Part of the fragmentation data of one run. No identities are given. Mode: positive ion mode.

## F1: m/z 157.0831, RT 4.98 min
Product m/z	Relative intensity
157.083	1.00
134.986	0.26
106.991	0.25
88.952	0.19

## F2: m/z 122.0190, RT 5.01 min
Product m/z	Relative intensity
120.046	0.27
111.078	0.03
111.038	0.45
104.007	0.14
101.970	0.16
101.140	0.10
101.102	0.05
100.033	1.00
97.028	0.21
95.865	0.10
93.974	0.07
93.874	0.21
88.116	0.06
88.021	0.88
84.957	0.17
82.022	0.24
80.016	0.19
79.051	0.17
79.016	0.68

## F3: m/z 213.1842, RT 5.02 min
Product m/z	Relative intensity
213.182	1.00
195.119	0.55
185.025	0.23
173.151	0.33
158.088	0.40
155.145	0.24

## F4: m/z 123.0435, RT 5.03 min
Product m/z	Relative intensity
123.043	0.98
111.034	0.35
100.129	0.48
82.023	1.00
79.018	0.50

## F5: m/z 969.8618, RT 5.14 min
Product m/z	Relative intensity
835.721	0.12
834.237	0.15
700.816	0.14
700.121	0.11
699.115	0.14
698.607	0.13
698.106	0.49
565.490	0.15
563.486	0.24
562.980	0.31
562.480	0.71
431.281	0.15
428.364	0.12
427.861	0.44
427.359	0.36
426.857	1.00
426.814	0.12
300.229	0.16
294.244	0.17
292.238	0.13
291.233	0.19
272.256	0.18

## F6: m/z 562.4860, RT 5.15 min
Product m/z	Relative intensity
427.359	0.05
426.857	0.05
295.249	0.13
294.241	1.00
291.226	0.03
268.259	0.02

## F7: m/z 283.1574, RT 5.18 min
Product m/z	Relative intensity
263.244	0.57
247.245	0.44
220.012	0.48
167.145	0.41
153.155	0.35
107.090	0.49
100.122	0.61
99.116	0.99
85.104	0.46
83.082	1.00
79.067	0.17

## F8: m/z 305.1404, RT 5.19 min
Product m/z	Relative intensity
238.081	0.19
226.188	0.36
225.180	1.00
141.063	0.35

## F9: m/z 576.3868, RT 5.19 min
Product m/z	Relative intensity
535.197	0.21
479.135	0.14
438.844	0.15
369.173	0.17
335.159	0.14
328.214	0.13
327.135	0.15
322.174	0.26
297.203	0.14
296.241	0.14
295.245	0.44
294.240	1.00
275.221	0.14
275.162	0.13
273.255	0.15
272.343	0.23
272.258	0.31
272.209	0.23
268.251	0.14
258.147	0.17
225.178	0.16
172.114	0.19

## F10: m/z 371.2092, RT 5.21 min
Product m/z	Relative intensity
338.307	0.03
293.247	0.04
292.254	0.23
291.252	1.00
291.191	0.04
290.710	0.04
287.128	0.04
229.216	0.05
185.191	0.06
169.024	0.05
167.184	0.04
158.921	0.03
153.111	0.03
152.099	0.08
151.095	0.55
141.162	0.03
134.088	0.04
133.085	0.23
124.036	0.04
89.058	0.13
89.036	0.04
85.102	0.03

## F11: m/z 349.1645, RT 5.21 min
Product m/z	Relative intensity
349.161	0.18
344.131	0.05
311.121	0.06
294.184	0.09
291.252	0.06
279.316	0.04
271.707	0.02
270.254	0.09
270.214	0.23
270.031	0.03
269.711	0.02
269.208	1.00
267.919	0.08
240.076	0.06
229.217	0.03
197.134	0.06
151.098	0.12
139.035	0.09
137.164	0.06
129.050	0.06
109.100	0.05
99.006	0.08

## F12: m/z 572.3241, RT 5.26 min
Product m/z	Relative intensity
382.052	0.04
342.135	0.04
332.159	0.05
330.183	0.04
323.105	0.05
308.145	0.06
307.161	0.07
306.163	0.08
291.140	0.09
290.147	0.28
289.143	1.00
286.192	0.06
257.129	0.08
192.956	0.04
178.111	0.05
174.931	0.05
138.965	0.05
134.087	0.05
123.996	0.03
122.954	0.06
120.956	0.22
107.114	0.04

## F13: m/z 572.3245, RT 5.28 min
Product m/z	Relative intensity
490.330	0.09
482.220	0.07
323.116	0.07
308.156	0.04
307.154	0.12
306.172	0.06
296.295	0.07
292.154	0.06
291.148	0.12
290.144	0.14
289.998	0.04
289.143	1.00
286.195	0.05
284.184	0.05
283.776	0.07
245.123	0.06
223.116	0.06
156.134	0.07
138.967	0.06
120.958	0.30
111.114	0.07
79.879	0.05

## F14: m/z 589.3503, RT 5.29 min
Product m/z	Relative intensity
559.276	0.16
545.326	0.12
528.332	0.16
527.338	0.15
492.313	0.16
443.056	0.13
421.098	0.16
359.131	0.18
355.111	0.13
340.897	0.16
308.163	0.18
306.167	0.48
292.159	0.15
291.147	0.19
290.148	0.30
289.142	1.00
289.031	0.14
274.888	0.21
192.956	0.14
190.950	0.13
120.956	0.44
99.115	0.20

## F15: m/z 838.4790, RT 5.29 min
Product m/z	Relative intensity
610.290	0.13
607.288	0.13
589.268	0.12
555.295	0.13
459.215	0.11
451.946	0.11
439.108	0.17
421.074	0.10
359.141	0.19
341.120	0.18
311.127	0.19
308.162	0.11
306.176	0.29
290.168	0.17
289.144	1.00
288.919	0.10
234.905	0.15
197.903	0.10
169.208	0.10
122.954	0.17
120.955	0.21
113.132	0.13

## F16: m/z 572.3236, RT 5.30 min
Product m/z	Relative intensity
495.308	0.07
380.333	0.07
341.128	0.06
322.138	0.06
311.122	0.07
307.157	0.09
306.146	0.09
293.142	0.09
292.050	0.06
290.151	0.17
289.221	0.06
289.190	0.06
289.142	1.00
288.068	0.06
286.200	0.08
284.188	0.07
275.056	0.06
169.197	0.08
154.929	0.06
122.954	0.10
121.961	0.07
120.956	0.31

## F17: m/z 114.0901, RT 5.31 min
Product m/z	Relative intensity
114.091	1.00
110.394	0.12
97.066	0.09
77.040	0.13

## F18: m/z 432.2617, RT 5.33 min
Product m/z	Relative intensity
415.240	0.08
354.314	0.06
352.310	0.27
341.128	0.11
336.280	0.22
335.278	1.00
335.096	0.07
316.932	0.06
255.254	0.09
230.218	0.07
229.211	0.07
195.126	0.22
195.105	0.06
177.120	0.05
141.162	0.06
136.919	0.11
135.115	0.07
135.099	0.07
133.087	0.17
114.090	0.06
101.040	0.07
89.060	0.06

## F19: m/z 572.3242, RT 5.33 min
Product m/z	Relative intensity
517.229	0.06
493.315	0.05
491.290	0.05
489.322	0.05
361.059	0.05
335.260	0.07
311.133	0.09
309.679	0.07
308.121	0.06
306.901	0.05
306.170	0.05
292.145	0.06
291.823	0.07
291.143	0.07
290.151	0.25
289.271	0.09
289.201	0.09
289.178	0.09
289.144	1.00
285.241	0.08
200.234	0.06
120.955	0.32

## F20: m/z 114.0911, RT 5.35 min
Product m/z	Relative intensity
114.091	1.00
109.410	0.09

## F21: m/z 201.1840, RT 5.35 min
Product m/z	Relative intensity
201.182	0.78
183.177	0.85
183.105	0.57
158.158	0.87
143.994	0.79
139.148	0.97
121.920	0.78
118.095	0.96
102.092	1.00
95.086	0.65

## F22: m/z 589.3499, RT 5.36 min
Product m/z	Relative intensity
457.126	0.13
360.262	0.13
359.146	0.13
343.125	0.16
342.127	0.17
339.903	0.13
327.108	0.13
319.282	0.15
311.119	0.13
307.152	0.33
306.172	0.22
290.147	0.45
289.146	1.00
283.094	0.15
256.297	0.18
254.902	0.20
251.095	0.13
233.083	0.20
190.954	0.17
175.131	0.15
172.944	0.18
120.955	0.24

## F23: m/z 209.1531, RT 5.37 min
Product m/z	Relative intensity
209.149	0.92
177.128	0.57
175.095	0.32
159.113	0.35
152.114	0.52
149.161	0.59
149.132	1.00
135.113	0.85
135.085	0.48
133.097	0.46
121.098	0.36
116.080	0.28
115.071	0.42
107.085	0.33
107.048	0.38
105.032	0.32
93.069	0.32
79.053	0.30

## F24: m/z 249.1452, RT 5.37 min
Product m/z	Relative intensity
230.233	0.84
196.084	0.75
185.004	0.45
183.089	0.62
177.123	0.60
173.130	0.53
107.089	1.00

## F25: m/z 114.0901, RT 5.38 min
Product m/z	Relative intensity
114.091	1.00
94.044	0.09

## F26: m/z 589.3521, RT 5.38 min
Product m/z	Relative intensity
421.078	0.13
360.134	0.17
341.121	0.18
325.262	0.17
322.127	0.17
311.133	0.14
307.242	0.12
306.169	0.17
291.134	0.14
290.149	0.32
289.145	1.00
284.185	0.14
261.296	0.12
234.083	0.16
208.966	0.17
207.122	0.13
202.106	0.12
172.936	0.11
170.202	0.14
136.915	0.11
120.963	0.40
119.104	0.18

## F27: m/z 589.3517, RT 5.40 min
Product m/z	Relative intensity
541.317	0.14
491.317	0.16
457.103	0.15
455.160	0.18
440.115	0.14
421.441	0.17
359.145	0.16
308.163	0.16
306.171	0.18
299.084	0.15
291.142	0.16
290.146	0.17
289.146	1.00
284.188	0.14
240.135	0.19
236.153	0.16
214.258	0.17
172.941	0.16
136.922	0.17
122.951	0.15
120.957	0.24
117.089	0.17

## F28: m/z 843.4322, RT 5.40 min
Product m/z	Relative intensity
785.926	0.07
577.337	0.09
577.264	0.14
361.134	0.06
352.157	0.08
345.120	0.07
341.135	0.11
335.275	0.06
330.184	0.08
313.124	0.13
312.165	0.10
312.129	0.39
311.308	0.07
311.127	1.00
290.142	0.11
289.144	0.19
211.798	0.06
192.950	0.07
174.979	0.06
169.200	0.10
120.958	0.18
108.108	0.08

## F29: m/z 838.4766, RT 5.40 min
Product m/z	Relative intensity
808.017	0.23
589.267	0.33
555.284	0.46
476.357	0.28
440.103	0.24
439.090	0.25
341.129	0.63
323.127	0.31
311.124	0.76
307.150	0.35
306.169	0.47
304.797	0.24
291.140	0.26
290.141	0.54
289.144	1.00
288.926	0.56
192.953	0.27
172.944	0.32
169.811	0.23
138.958	0.22
120.958	0.32
108.928	0.23

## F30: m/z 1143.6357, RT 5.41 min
Product m/z	Relative intensity
881.390	0.10
775.463	0.10
611.248	0.07
600.244	0.12
599.261	0.21
595.316	0.16
594.307	0.17
593.256	0.10
577.274	0.10
465.040	0.08
427.047	0.07
359.144	0.15
341.134	0.13
323.121	0.11
312.130	0.17
311.124	1.00
307.152	0.07
289.142	0.09
286.185	0.08
248.180	0.09
213.964	0.08
190.958	0.19

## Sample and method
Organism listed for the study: Homo sapiens
Acquired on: maXis
Material: personal beauty product
Method: UPLC-Q-TOF maXis positive mode
Dataset: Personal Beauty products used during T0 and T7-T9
